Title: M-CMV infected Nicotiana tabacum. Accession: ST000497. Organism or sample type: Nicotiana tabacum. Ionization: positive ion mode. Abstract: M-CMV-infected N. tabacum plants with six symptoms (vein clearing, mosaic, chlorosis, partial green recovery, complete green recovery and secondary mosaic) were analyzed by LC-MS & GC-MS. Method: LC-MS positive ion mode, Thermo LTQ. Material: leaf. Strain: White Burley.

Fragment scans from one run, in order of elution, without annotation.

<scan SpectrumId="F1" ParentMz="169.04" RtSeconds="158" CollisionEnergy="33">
<peak_mz>150.96</peak_mz>
<rel_int>1.00</rel_int>
</scan>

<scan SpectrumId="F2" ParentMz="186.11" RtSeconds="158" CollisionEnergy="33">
<peak_mz>109.94 110.87 156.87 166.95 168.16 169.01</peak_mz>
<rel_int>0.91 0.07 0.05 0.38 0.08 1.00</rel_int>
</scan>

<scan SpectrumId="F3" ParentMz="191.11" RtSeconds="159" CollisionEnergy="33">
<peak_mz>121.08 130.00 145.19 154.90 160.33 161.20 163.05 164.13 171.30 172.06 173.01 174.10</peak_mz>
<rel_int>0.05 0.09 0.03 0.04 0.05 0.14 0.05 0.03 0.04 0.33 1.00 0.11</rel_int>
</scan>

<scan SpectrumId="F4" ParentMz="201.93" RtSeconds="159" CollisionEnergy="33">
<peak_mz>101.99 145.00 156.07 156.99 158.98 167.10 173.07 174.03 183.00 184.06 185.16</peak_mz>
<rel_int>0.04 0.05 0.06 0.04 0.03 0.04 0.04 0.06 0.10 0.19 1.00</rel_int>
</scan>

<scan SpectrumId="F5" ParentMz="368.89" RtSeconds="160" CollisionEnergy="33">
<peak_mz>109.93 185.10</peak_mz>
<rel_int>0.05 1.00</rel_int>
</scan>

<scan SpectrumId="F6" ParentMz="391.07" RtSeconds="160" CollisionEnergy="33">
<peak_mz>207.03</peak_mz>
<rel_int>1.00</rel_int>
</scan>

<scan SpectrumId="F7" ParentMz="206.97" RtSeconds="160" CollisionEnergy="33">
<peak_mz>76.02 109.18 119.00 119.96 130.11 133.43 137.05 149.07 150.00 151.05 154.93 159.36 160.98 170.83 173.94 175.05 176.22 187.06 188.15 189.11 190.04 191.47</peak_mz>
<rel_int>0.14 0.05 0.07 0.05 0.06 0.06 0.05 0.11 0.09 0.20 0.06 0.07 0.10 0.19 0.19 0.04 0.24 0.09 0.74 1.00 0.30 0.06</rel_int>
</scan>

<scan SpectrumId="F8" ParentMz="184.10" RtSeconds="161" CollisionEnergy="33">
<peak_mz>109.02 109.93 157.07 166.01 167.07</peak_mz>
<rel_int>0.22 1.00 0.03 0.10 0.38</rel_int>
</scan>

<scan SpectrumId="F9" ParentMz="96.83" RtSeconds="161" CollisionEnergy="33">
<peak_mz>69.03 96.99</peak_mz>
<rel_int>0.01 1.00</rel_int>
</scan>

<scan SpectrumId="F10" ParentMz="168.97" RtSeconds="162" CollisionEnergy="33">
<peak_mz>150.05 151.04</peak_mz>
<rel_int>0.22 1.00</rel_int>
</scan>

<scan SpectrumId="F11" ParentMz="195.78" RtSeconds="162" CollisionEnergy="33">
<peak_mz>163.12 163.85 177.06 178.05</peak_mz>
<rel_int>0.20 1.00 0.05 0.05</rel_int>
</scan>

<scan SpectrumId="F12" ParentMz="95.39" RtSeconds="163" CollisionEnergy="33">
<peak_mz>94.09 94.92</peak_mz>
<rel_int>0.11 1.00</rel_int>
</scan>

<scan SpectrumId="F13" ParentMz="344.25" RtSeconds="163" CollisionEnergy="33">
<peak_mz>327.16</peak_mz>
<rel_int>1.00</rel_int>
</scan>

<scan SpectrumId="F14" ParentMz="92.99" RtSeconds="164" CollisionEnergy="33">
<peak_mz>54.99 61.06 74.55 92.81</peak_mz>
<rel_int>0.01 0.01 0.03 1.00</rel_int>
</scan>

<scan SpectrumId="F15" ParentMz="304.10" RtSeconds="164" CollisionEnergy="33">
<peak_mz>198.94 286.81</peak_mz>
<rel_int>0.15 1.00</rel_int>
</scan>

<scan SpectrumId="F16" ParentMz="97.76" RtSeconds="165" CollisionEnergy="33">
<peak_mz>68.82 97.86</peak_mz>
<rel_int>0.03 1.00</rel_int>
</scan>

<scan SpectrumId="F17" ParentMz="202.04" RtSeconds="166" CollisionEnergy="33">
<peak_mz>154.02 155.06 155.93 183.87 184.95</peak_mz>
<rel_int>0.05 0.30 1.00 0.03 0.11</rel_int>
</scan>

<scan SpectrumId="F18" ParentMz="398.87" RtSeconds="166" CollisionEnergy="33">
<peak_mz>154.03 200.02</peak_mz>
<rel_int>0.14 1.00</rel_int>
</scan>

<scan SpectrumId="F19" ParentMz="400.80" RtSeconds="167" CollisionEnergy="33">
<peak_mz>154.07 155.04 199.98 200.96 201.98</peak_mz>
<rel_int>0.15 0.06 1.00 0.92 0.12</rel_int>
</scan>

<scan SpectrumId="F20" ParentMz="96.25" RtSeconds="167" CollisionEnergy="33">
<peak_mz>94.91 95.78</peak_mz>
<rel_int>0.72 1.00</rel_int>
</scan>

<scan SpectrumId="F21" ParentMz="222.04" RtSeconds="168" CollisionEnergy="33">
<peak_mz>83.97 144.96 150.90 159.11 160.15 161.03 162.98 165.17 174.95 175.99 177.14 178.09 178.98 180.19 189.75 192.75 195.24 203.08 204.06 205.15 207.03 207.93</peak_mz>
<rel_int>0.07 0.09 0.11 0.27 0.18 0.36 0.13 0.28 0.20 0.12 0.39 0.43 0.07 0.07 0.49 0.26 0.08 0.67 1.00 0.93 0.11 0.18</rel_int>
</scan>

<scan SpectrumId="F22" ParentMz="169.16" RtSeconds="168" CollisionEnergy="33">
<peak_mz>141.07 150.04 150.96 151.93</peak_mz>
<rel_int>0.08 0.36 1.00 0.43</rel_int>
</scan>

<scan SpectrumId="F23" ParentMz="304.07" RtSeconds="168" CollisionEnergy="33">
<peak_mz>199.07 286.79</peak_mz>
<rel_int>0.17 1.00</rel_int>
</scan>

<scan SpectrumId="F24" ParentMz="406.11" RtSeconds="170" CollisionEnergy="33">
<peak_mz>173.17 175.21 227.18 244.16 259.18 353.29 374.25 375.16 388.16 388.96</peak_mz>
<rel_int>0.05 0.73 0.07 0.08 0.23 0.15 1.00 0.15 0.04 0.04</rel_int>
</scan>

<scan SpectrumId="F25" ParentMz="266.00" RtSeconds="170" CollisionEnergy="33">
<peak_mz>86.98 144.95 162.85 180.68 212.98 221.12 229.31 230.55 231.22 247.15 248.24 249.14 251.09</peak_mz>
<rel_int>0.06 0.11 0.36 0.14 0.04 0.04 0.05 0.33 1.00 0.08 0.07 0.08 0.03</rel_int>
</scan>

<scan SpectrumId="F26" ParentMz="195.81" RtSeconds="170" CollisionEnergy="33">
<peak_mz>163.83 176.98 177.99 181.74</peak_mz>
<rel_int>1.00 0.05 0.04 0.04</rel_int>
</scan>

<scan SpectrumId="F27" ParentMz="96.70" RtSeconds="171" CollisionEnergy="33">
<peak_mz>69.07 96.92</peak_mz>
<rel_int>0.01 1.00</rel_int>
</scan>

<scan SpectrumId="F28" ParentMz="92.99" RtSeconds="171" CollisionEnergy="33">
<peak_mz>74.40 92.90</peak_mz>
<rel_int>0.02 1.00</rel_int>
</scan>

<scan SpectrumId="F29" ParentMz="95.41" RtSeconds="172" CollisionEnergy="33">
<peak_mz>93.90</peak_mz>
<rel_int>1.00</rel_int>
</scan>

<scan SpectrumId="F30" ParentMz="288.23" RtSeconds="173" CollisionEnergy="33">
<peak_mz>160.89 180.13 217.04 235.05 252.23 252.84 270.17 270.88</peak_mz>
<rel_int>0.09 0.08 0.09 0.14 0.14 0.76 0.16 1.00</rel_int>
</scan>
